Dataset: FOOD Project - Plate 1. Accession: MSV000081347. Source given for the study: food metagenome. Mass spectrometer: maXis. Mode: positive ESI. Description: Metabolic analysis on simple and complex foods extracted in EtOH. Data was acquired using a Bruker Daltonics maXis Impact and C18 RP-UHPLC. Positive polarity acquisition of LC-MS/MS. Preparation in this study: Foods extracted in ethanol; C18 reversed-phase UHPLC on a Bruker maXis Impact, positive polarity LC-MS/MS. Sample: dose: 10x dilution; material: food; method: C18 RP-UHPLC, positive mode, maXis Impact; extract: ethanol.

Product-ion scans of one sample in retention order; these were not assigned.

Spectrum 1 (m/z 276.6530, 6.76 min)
104.1071 / 46, 112.9910 / 38, 124.9992 / 19, 131.0017 / 20, 136.9306 / 22, 148.0368 / 16, 154.9407 / 19, 162.9470 / 23, 172.9514 / 31, 180.9585 / 31, 184.0729 / 100, 198.9681 / 23, 216.9790 / 30, 228.9796 / 24

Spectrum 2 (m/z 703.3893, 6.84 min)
184.0752 / 8, 541.3356 / 8, 603.5336 / 5, 703.3873 / 100

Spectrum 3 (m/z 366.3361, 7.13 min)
81.0698 / 4, 93.0696 / 4, 95.0856 / 13, 109.1001 / 3, 121.1002 / 4, 123.1192 / 4, 137.1326 / 5, 307.2035 / 2, 307.2645 / 100, 308.2662 / 13, 366.3366 / 19

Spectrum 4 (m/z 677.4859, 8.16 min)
184.0719 / 8, 231.1431 / 15, 240.1486 / 7, 350.2591 / 100, 350.7612 / 25, 351.2614 / 8, 352.1522 / 5, 353.2700 / 19, 359.2644 / 6, 371.2693 / 5, 387.2364 / 6, 577.5153 / 11, 616.3930 / 6, 677.4830 / 82

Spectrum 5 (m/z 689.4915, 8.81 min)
239.2367 / 4, 337.2722 / 5, 353.2283 / 10, 354.2405 / 4, 409.2607 / 5, 410.2517 / 3, 575.4959 / 3, 686.4461 / 3, 687.4795 / 10, 689.4985 / 100

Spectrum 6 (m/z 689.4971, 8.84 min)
282.2818 / 2, 353.2312 / 9, 409.2574 / 6, 686.4719 / 2, 687.4808 / 4, 689.4969 / 100

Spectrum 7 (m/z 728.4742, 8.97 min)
152.0699 / 24, 184.0735 / 10, 188.0920 / 41, 206.1024 / 9, 220.0383 / 13, 294.0766 / 13, 425.4000 / 100, 426.4060 / 28, 626.4185 / 19, 644.4315 / 54, 645.4277 / 22, 674.4433 / 10, 692.4474 / 17, 728.4659 / 8

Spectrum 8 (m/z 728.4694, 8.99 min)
122.0585 / 13, 140.0715 / 9, 152.0713 / 17, 170.0836 / 9, 184.0724 / 14, 188.0922 / 38, 220.0375 / 14, 294.0732 / 12, 425.3999 / 100, 426.4059 / 28, 626.4187 / 11, 644.4295 / 50, 645.4327 / 19, 692.4473 / 12

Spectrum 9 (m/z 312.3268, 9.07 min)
88.0768 / 12, 312.3271 / 100

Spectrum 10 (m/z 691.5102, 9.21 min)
227.1300 / 2, 339.2944 / 2, 353.2313 / 8, 409.2546 / 4, 506.3548 / 1, 689.3976 / 1, 689.5009 / 8, 691.5137 / 100

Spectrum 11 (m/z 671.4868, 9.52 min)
184.0735 / 2, 335.2201 / 9, 391.2523 / 4, 575.5129 / 2, 669.4677 / 9, 671.4855 / 100

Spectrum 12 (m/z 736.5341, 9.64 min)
184.0731 / 4, 320.2525 / 1, 482.3124 / 1, 595.4745 / 1, 736.5344 / 100

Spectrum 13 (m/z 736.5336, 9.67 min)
184.0735 / 3, 482.3088 / 1, 736.5338 / 100

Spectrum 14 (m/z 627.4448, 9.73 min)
351.2495 / 5, 365.1028 / 3, 477.9959 / 3, 542.0099 / 10, 623.9509 / 4, 624.0323 / 100, 625.0359 / 23, 627.4441 / 74

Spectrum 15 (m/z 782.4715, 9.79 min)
86.0991 / 2, 124.9953 / 1, 146.9825 / 3, 167.9831 / 2, 184.0735 / 100, 185.0773 / 6, 323.2029 / 2, 437.2064 / 2, 439.2238 / 3, 502.2298 / 1, 599.4950 / 2, 723.4948 / 3, 780.5322 / 1, 782.4728 / 28

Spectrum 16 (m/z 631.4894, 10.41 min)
629.4663 / 6, 629.5656 / 3, 631.4921 / 100

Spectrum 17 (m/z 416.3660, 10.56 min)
95.0864 / 4, 122.0721 / 3, 123.0811 / 4, 150.0676 / 23, 151.0752 / 100, 152.0813 / 15, 163.0769 / 2, 163.1140 / 2, 164.0834 / 4, 165.0916 / 2, 177.0909 / 8, 191.1055 / 22, 192.1101 / 4, 416.3674 / 16
